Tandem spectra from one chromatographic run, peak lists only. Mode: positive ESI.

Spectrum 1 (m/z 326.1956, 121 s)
strong (>30%): 70.027 86.061 116.040 185.142 229.136
medium (5-30%): 72.043 98.026 110.039 120.051 128.078 129.073 136.047 183.126 230.139

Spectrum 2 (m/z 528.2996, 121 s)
strong (>30%): 183.127 211.124 217.099 312.180 318.154
medium (5-30%): 70.027 129.074 171.089 184.129 199.087 215.120 244.112 244.148 341.208

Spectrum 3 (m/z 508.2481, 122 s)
strong (>30%): 110.039 227.095 508.248
medium (5-30%): 86.061 111.043 156.052 209.083 228.098 391.201 392.204 419.196
weak (<5%): 181.085 420.200 437.207

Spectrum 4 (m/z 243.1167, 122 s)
strong (>30%): 84.009 86.060 197.107
medium (5-30%): 70.027 84.045 110.039 120.050 129.036 130.036 130.057 154.047 169.110 181.075 241.082

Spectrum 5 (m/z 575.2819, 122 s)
strong (>30%): 120.051 217.114 226.099 245.111 331.149 428.208
medium (5-30%): 70.027 213.104 217.061 218.117 234.090 244.112 429.211 575.281

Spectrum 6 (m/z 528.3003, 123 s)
strong (>30%): 183.127 211.124 217.099 312.180 318.155
medium (5-30%): 70.026 129.073 171.089 199.087 215.120 244.112 244.148 341.208 528.299

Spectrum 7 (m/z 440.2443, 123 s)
strong (>30%): 70.026 129.073 167.058 184.086 197.107 212.083 229.137
medium (5-30%): 110.039 136.047 195.055 213.100 227.087 244.112 309.134

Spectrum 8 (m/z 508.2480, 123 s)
strong (>30%): 110.039 227.095 508.248
medium (5-30%): 86.061 111.043 156.051 209.083 228.098 391.201 392.204 419.197 420.199
weak (<5%): 166.037 437.208

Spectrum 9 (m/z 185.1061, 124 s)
strong (>30%): 86.061 112.080
medium (5-30%): 84.043 85.006 97.032 98.941 113.003 114.059 128.028 130.035 137.046 144.045 154.040 185.105

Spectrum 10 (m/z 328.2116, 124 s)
strong (>30%): 70.027 86.061 116.040 185.142 229.136
medium (5-30%): 72.042 84.045 110.040 120.050 128.078 129.073 136.047 141.075 183.127

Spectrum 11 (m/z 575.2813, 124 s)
strong (>30%): 120.051 217.114 226.100 245.110 331.149 428.208
medium (5-30%): 70.026 213.104 217.062 234.090 244.112 332.153 429.211 575.280

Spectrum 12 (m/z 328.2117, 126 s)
strong (>30%): 70.027 86.061 116.040 185.143 229.136
medium (5-30%): 72.043 110.040 120.051 128.077 129.073 136.047 169.052 183.126 213.140

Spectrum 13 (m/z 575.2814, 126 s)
strong (>30%): 120.050 217.115 226.100 245.111 331.150 428.207
medium (5-30%): 70.027 213.104 218.117 234.090 244.111 332.153 429.210 575.280

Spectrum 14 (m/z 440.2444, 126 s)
strong (>30%): 70.026 129.073 167.057 184.085 197.108 212.083 229.136 244.113 309.133
medium (5-30%): 136.048 169.109 195.055 213.101 244.148

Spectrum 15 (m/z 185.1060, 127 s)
strong (>30%): 86.061 112.081 113.003
medium (5-30%): 69.032 72.006 85.002 97.030 110.038 114.061 128.029 140.080 185.106
weak (<5%): 144.040 157.108

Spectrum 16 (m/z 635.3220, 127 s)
strong (>30%): 244.112 244.149
medium (5-30%): 129.074 147.050 181.074 245.079 245.114 292.152 328.155 341.171 391.226 392.156 571.322 635.322

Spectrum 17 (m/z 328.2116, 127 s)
strong (>30%): 86.061 116.040 185.142
medium (5-30%): 70.026 72.042 84.045 110.040 120.051 128.078 129.074 136.047 183.126 186.146 229.136

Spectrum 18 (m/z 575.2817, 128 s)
strong (>30%): 120.050 217.114 226.100 245.111 331.150 428.207
medium (5-30%): 70.026 213.104 216.079 218.117 234.091 332.152 429.210 575.280

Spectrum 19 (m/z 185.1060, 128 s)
strong (>30%): 86.060 112.081 113.004
medium (5-30%): 69.031 70.026 72.005 84.046 85.004 109.042 114.061 115.024 128.028 137.042 140.079

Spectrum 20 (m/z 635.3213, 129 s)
strong (>30%): 244.112 244.149 392.156 635.322
medium (5-30%): 129.073 147.050 181.074 245.079 245.114 292.152 328.154 341.171 391.225 571.322

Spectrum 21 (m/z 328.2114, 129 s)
strong (>30%): 70.026 86.061 116.040 185.142
medium (5-30%): 72.042 84.045 87.064 110.040 120.050 128.077 129.073 183.127 213.139 229.136

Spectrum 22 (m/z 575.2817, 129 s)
strong (>30%): 120.050 213.104 217.114 226.101 245.111 331.150 428.207
medium (5-30%): 70.026 198.102 218.118 229.137 332.152 429.210 575.280

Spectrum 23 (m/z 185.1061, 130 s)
strong (>30%): 86.061 112.081 113.003
medium (5-30%): 69.031 72.006 84.044 85.003 114.060 128.029 137.041 140.078 144.039 183.071 185.104

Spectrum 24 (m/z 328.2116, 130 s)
strong (>30%): 70.026 86.061 116.040 185.142
medium (5-30%): 72.043 84.045 110.040 120.050 129.073 183.127 186.146 229.137
weak (<5%): 87.064 213.140

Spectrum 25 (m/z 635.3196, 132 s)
strong (>30%): 181.075 244.113 244.148 245.079 328.154 341.172 392.156 571.322 635.322
medium (5-30%): 310.144 342.175 391.226 393.160 572.326

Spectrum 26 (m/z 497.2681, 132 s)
strong (>30%): 155.056 230.095
medium (5-30%): 70.027 127.057 133.033 156.056 213.067 231.099
weak (<5%): 86.061 110.040 129.074 240.153 244.112 250.138

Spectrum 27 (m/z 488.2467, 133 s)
strong (>30%): 120.050 217.114 244.112 245.112 341.171
medium (5-30%): 70.026 86.061 126.026 130.021 147.050 197.107 218.117 225.105 342.173

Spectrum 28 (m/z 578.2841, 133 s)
strong (>30%): 217.114 229.136 376.181 428.208
medium (5-30%): 120.050 185.070 230.139 245.112 268.115 312.180 331.151 332.117 350.127 514.284

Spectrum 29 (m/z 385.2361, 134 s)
strong (>30%): 70.026 127.057 147.086 155.056 167.057 178.027 183.127 195.055 196.039 211.124 217.114 229.136 244.149 286.162

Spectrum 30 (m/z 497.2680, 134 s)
strong (>30%): 155.056 230.096
medium (5-30%): 70.026 127.057 133.032 156.058 213.068 231.098
weak (<5%): 86.061 110.039 129.073 240.153 244.149 250.137

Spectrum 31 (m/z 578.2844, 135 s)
strong (>30%): 229.136 376.181
medium (5-30%): 120.051 185.070 217.114 230.139 259.059 268.115 312.180 331.150 332.117 350.128 428.208 514.284

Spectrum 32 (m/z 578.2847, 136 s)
strong (>30%): 229.137 428.208
medium (5-30%): 120.051 185.070 203.082 217.114 230.140 268.115 312.180 331.150 332.116 350.128 376.182 514.284

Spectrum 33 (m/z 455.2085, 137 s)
strong (>30%): 215.120
medium (5-30%): 70.026 84.008 110.039 129.073 167.057 169.110 195.055 209.108 213.067 216.122
weak (<5%): 86.061 181.111 245.096

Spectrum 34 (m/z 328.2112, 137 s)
strong (>30%): 70.026 86.061 116.040 183.127 185.142
medium (5-30%): 72.043 84.045 110.039 120.050 129.073 184.129 211.126 217.099 229.136

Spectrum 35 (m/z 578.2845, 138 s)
strong (>30%): 229.136
medium (5-30%): 120.050 185.070 217.113 230.140 259.059 268.115 312.180 331.150 332.117 350.128 376.181 428.208 514.285

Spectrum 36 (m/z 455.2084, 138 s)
strong (>30%): 215.119
medium (5-30%): 70.027 84.009 86.061 129.073 153.113 167.057 169.110 181.111 195.055 209.109 213.067 216.123
weak (<5%): 181.074

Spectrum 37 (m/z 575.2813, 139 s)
strong (>30%): 229.136 376.181 428.207
medium (5-30%): 120.051 185.070 217.112 245.111 268.115 312.179 314.159 331.150 332.117 350.128 514.284

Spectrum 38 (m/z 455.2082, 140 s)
strong (>30%): 215.119
medium (5-30%): 70.026 84.008 167.058 169.109 195.055 213.067 216.123
weak (<5%): 86.061 110.040 129.073 153.113 181.111 209.108

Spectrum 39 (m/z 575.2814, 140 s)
strong (>30%): 217.106 229.137 314.159 376.181 428.208
medium (5-30%): 120.051 185.070 245.111 268.115 312.180 331.150 332.117 350.128 514.284

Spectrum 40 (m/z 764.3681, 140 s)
strong (>30%): 217.114 244.149 277.071 488.283 700.368 764.367
medium (5-30%): 196.039 215.120 226.136 245.152 259.059 489.287 521.203 701.371

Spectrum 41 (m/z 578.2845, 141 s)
strong (>30%): 217.102 229.136 314.159 376.181 428.207
medium (5-30%): 120.050 185.070 235.101 312.180 331.150 332.117 350.128 363.168 514.284

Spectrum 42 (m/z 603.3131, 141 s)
strong (>30%): 244.112
medium (5-30%): 136.048 147.050 169.110 197.107 227.084 233.111 245.115 261.108 407.185 504.241 603.313
weak (<5%): 70.026 360.182

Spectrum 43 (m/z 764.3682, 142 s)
strong (>30%): 217.114 244.148 277.071 488.283 700.368 764.367
medium (5-30%): 196.039 226.137 245.152 259.059 489.286 521.204 682.358 701.370

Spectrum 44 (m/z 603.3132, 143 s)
strong (>30%): 244.112
medium (5-30%): 136.048 147.050 169.110 197.107 227.085 233.111 245.116 261.108 407.186 504.241 603.313
weak (<5%): 70.026 360.182

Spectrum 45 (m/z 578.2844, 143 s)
strong (>30%): 120.050 217.101 314.158 331.150 428.207
medium (5-30%): 70.026 110.040 226.100 229.136 235.101 245.111 266.110 363.169 429.206

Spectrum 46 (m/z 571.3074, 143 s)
strong (>30%): 215.119 230.095
medium (5-30%): 70.026 120.050 133.032 197.107 213.067 217.112 226.101 231.098 243.117 245.112 331.150 428.208

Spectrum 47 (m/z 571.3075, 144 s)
strong (>30%): 215.120 230.095
medium (5-30%): 70.026 120.051 133.032 197.107 213.067 217.112 231.098 243.117 245.112 329.171 331.150 428.208

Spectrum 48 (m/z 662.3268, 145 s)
strong (>30%): 244.112 306.107 391.201
medium (5-30%): 147.050 203.082 221.085 245.115 249.082 307.110 314.159 392.203 419.197 420.200 662.326

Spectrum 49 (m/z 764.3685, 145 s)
strong (>30%): 217.113 244.112 244.148 277.071 488.283 700.367 764.367
medium (5-30%): 196.039 226.137 245.112 259.060 314.159 701.370 762.351

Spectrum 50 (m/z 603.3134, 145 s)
strong (>30%): 244.112
medium (5-30%): 136.048 147.050 169.110 197.107 227.084 233.111 245.115 261.108 407.185 504.242 603.313
weak (<5%): 70.026 360.183

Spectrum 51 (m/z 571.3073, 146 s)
strong (>30%): 215.120 230.095
medium (5-30%): 70.026 120.051 133.032 197.107 213.067 217.113 226.101 231.099 243.117 245.111 331.151 428.208

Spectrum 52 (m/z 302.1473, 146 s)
strong (>30%): 70.026 130.021 136.048 147.050 169.109 197.107 227.084 233.111 244.112
medium (5-30%): 72.042 84.008 98.027 137.048 261.108

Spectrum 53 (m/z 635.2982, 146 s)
strong (>30%): 136.048 181.074 215.120 244.112 292.116 341.172
medium (5-30%): 147.050 209.072 216.122 267.101 275.089 326.159 342.175 421.165

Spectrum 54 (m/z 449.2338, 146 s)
strong (>30%): 279.119
medium (5-30%): 70.026 110.039 120.050 129.073 136.048 143.090 280.123
weak (<5%): 86.061 116.040 182.058 201.103 217.112 233.110

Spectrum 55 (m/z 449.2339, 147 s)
strong (>30%): 70.026 279.119
medium (5-30%): 84.045 86.061 110.039 116.040 120.051 129.073 136.048 143.091 182.059 187.086 217.112 280.123

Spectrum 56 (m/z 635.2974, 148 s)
strong (>30%): 244.112 341.171
medium (5-30%): 136.047 147.050 203.097 215.120 217.099 245.114 267.101 295.097 314.159 328.154 342.174 392.155

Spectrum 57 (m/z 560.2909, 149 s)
strong (>30%): 203.082 217.099 231.079
medium (5-30%): 70.026 86.061 218.102 232.082 244.112
weak (<5%): 129.073 185.070 199.086 204.085 229.137 330.191

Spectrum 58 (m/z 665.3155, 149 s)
strong (>30%): 203.082 229.100 300.142
medium (5-30%): 136.048 201.103 204.085 207.093 217.099 230.103 301.145 314.159 366.157 435.218 463.213

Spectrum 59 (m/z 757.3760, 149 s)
strong (>30%): 157.072 185.070 227.084 331.150 411.180 524.269 591.277 757.375
medium (5-30%): 226.100 244.112 314.159 525.271 573.286 670.341

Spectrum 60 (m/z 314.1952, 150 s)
strong (>30%): 155.092 201.103
medium (5-30%): 86.061 98.063 112.081 129.073 139.095 141.111 156.095 169.110 197.107
weak (<5%): 70.026 72.042 84.045

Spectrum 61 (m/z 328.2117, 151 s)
strong (>30%): 70.026 229.136
medium (5-30%): 72.043 86.061 139.095 169.109 183.126 215.119 230.140
weak (<5%): 84.044 110.040 129.073 197.107 258.047

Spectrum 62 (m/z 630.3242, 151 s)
strong (>30%): 244.112
medium (5-30%): 129.073 147.050 227.085 240.117 245.115 369.183 387.195 391.190 630.324
weak (<5%): 130.021 222.105 337.177 484.251

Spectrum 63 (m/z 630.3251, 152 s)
strong (>30%): 244.112
medium (5-30%): 129.073 147.050 227.085 240.117 245.115 369.184 387.195 391.190 630.325
weak (<5%): 130.021 222.105 337.177 484.252

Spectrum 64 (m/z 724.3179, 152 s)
strong (>30%): 185.070 217.063 428.208 437.197
medium (5-30%): 167.058 253.102 288.106 314.138 331.151 332.150 429.210 438.201 508.237 724.317

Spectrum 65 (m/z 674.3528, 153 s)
strong (>30%): 244.112
medium (5-30%): 147.050 233.111 245.115 261.108 504.242
weak (<5%): 70.026 143.091 171.089 227.084 234.114 268.151 407.186 505.245

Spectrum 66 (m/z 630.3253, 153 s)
strong (>30%): 244.112
medium (5-30%): 129.073 147.050 215.120 217.100 227.084 240.117 245.115 369.184 387.195 391.190 411.254 630.325
weak (<5%): 341.172

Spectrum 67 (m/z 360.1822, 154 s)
strong (>30%): 70.026 120.051 217.114 263.123
medium (5-30%): 98.026 116.040 169.052 264.126 360.182
weak (<5%): 126.026 158.092 166.061 218.117 245.111

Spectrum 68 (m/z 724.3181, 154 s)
strong (>30%): 428.208
medium (5-30%): 185.070 217.063 226.100 244.112 267.101 323.160 331.151 332.151 392.156 429.210 437.197 438.200 722.320

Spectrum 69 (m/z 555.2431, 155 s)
strong (>30%): 244.112 245.097
medium (5-30%): 70.026 120.051 136.048 147.050 211.125 246.100 283.130 553.332
weak (<5%): 137.051 183.127 227.085 284.134

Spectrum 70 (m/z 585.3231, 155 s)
strong (>30%): 199.087 226.101 227.085 344.171
medium (5-30%): 70.027 86.061 131.089 197.107 229.100 242.133 247.112 345.174 486.253 585.324

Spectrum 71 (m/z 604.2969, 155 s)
strong (>30%): 136.048 169.110 197.107 227.084 233.111 261.108 326.160 360.183 489.231 604.298
medium (5-30%): 262.111 441.229 461.235 490.234

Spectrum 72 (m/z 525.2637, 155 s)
strong (>30%): 147.050 244.112
medium (5-30%): 70.026 86.061 130.021 217.099 227.085 245.115 314.159
weak (<5%): 110.039 115.056 129.073 183.127 226.100

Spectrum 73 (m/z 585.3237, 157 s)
strong (>30%): 199.087 227.085 229.100 344.171
medium (5-30%): 70.026 86.060 131.089 217.100 226.101 242.133 244.112 247.112 314.159 345.174

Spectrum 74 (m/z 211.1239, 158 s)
strong (>30%): 70.027 138.100 154.048 211.124
medium (5-30%): 86.061 98.026 114.060 137.043 153.040 155.053 155.128 183.126 194.096
weak (<5%): 127.057

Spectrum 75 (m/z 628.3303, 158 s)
strong (>30%): 284.110 415.212
medium (5-30%): 155.056 186.102 187.049 243.117 256.114 261.129 283.115 285.113 302.122 318.154 397.201 416.215

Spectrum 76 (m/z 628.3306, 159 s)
strong (>30%): 284.110 415.212
medium (5-30%): 127.058 155.056 186.102 187.049 243.117 256.114 261.130 285.114 302.123 318.154 397.201 416.215

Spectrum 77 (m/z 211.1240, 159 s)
strong (>30%): 70.026 138.100 154.048 183.127 211.124
medium (5-30%): 86.061 98.027 114.060 153.040 155.053 155.129
weak (<5%): 126.049 137.043 194.096

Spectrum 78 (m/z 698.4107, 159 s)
strong (>30%): 183.127 211.125 217.099 312.180 318.155 528.300
medium (5-30%): 171.089 215.120 268.151 294.168 313.183 383.221 482.293 529.303

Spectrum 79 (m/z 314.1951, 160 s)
strong (>30%): 155.092 201.102
medium (5-30%): 86.061 98.063 112.081 141.111 156.096 169.109 197.107
weak (<5%): 69.031 70.026 72.043 118.056 202.105

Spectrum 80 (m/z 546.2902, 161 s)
strong (>30%): 233.111 261.108
medium (5-30%): 70.026 116.040 136.048 143.091 171.089 215.120 227.084 234.114 262.110 268.151 279.120 376.178

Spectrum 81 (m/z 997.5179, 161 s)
strong (>30%): 474.206 684.348 997.516
medium (5-30%): 314.159 346.141 363.169 428.207 446.209 475.209 524.305 571.261 656.352 685.351 686.354

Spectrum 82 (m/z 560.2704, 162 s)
strong (>30%): 169.073 245.097
medium (5-30%): 70.027 120.051 141.075 217.114 246.100 316.154 392.174 560.270
weak (<5%): 170.076 190.102 244.113 298.142

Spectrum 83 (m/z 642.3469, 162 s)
strong (>30%): 226.101 355.152 472.236
medium (5-30%): 70.027 115.056 118.056 198.103 227.103 258.093 356.154 357.167 375.179 455.210 473.239

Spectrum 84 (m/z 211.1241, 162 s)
strong (>30%): 70.027 114.060 138.100 154.048 167.036 183.127 195.070 211.124
medium (5-30%): 72.006 98.027 155.128 166.098 185.049 194.095

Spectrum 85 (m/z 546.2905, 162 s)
strong (>30%): 70.027 136.048 183.127 211.124 215.120 233.111 261.108 286.162
medium (5-30%): 155.056 189.102 195.091 235.126 272.146 279.120

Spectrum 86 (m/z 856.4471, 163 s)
strong (>30%): 284.110 397.201 643.331 644.334
medium (5-30%): 186.102 285.114 369.205 398.204 468.278 496.274 610.320 645.336 709.390 856.446

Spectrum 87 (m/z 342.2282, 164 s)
strong (>30%): 229.136
medium (5-30%): 70.026 86.061 183.127 230.139
weak (<5%): 98.026 142.096 211.124

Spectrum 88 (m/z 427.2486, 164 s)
strong (>30%): 128.078 139.095 155.056 215.120
medium (5-30%): 70.027 127.057 157.108 167.094 169.073 185.106 195.091 213.104 216.123 272.145

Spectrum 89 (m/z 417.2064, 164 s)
strong (>30%): 127.057 155.056
medium (5-30%): 70.027 116.040 120.051 128.060 156.059 211.124 217.114 302.137
weak (<5%): 263.123 274.140

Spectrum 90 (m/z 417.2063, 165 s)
strong (>30%): 127.057 155.056
medium (5-30%): 70.026 116.040 120.050 128.060 156.059 211.124 217.115 302.137
weak (<5%): 86.061 255.049 263.123 274.140

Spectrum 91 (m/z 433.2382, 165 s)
strong (>30%): 263.123
medium (5-30%): 70.026 72.042 120.051 141.075 143.091 169.073 217.114 244.112 264.126
weak (<5%): 147.049 166.062 171.089 334.165

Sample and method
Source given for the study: Skin microbe isolates
Instrument: impact HD
Extract: SPE HLB, 100% MeOH elution
Setting: human skin isolate
Medium: TSB
Material: culture extract of skin isolate
Project: Human Skin Microbiome Isolates
MassIVE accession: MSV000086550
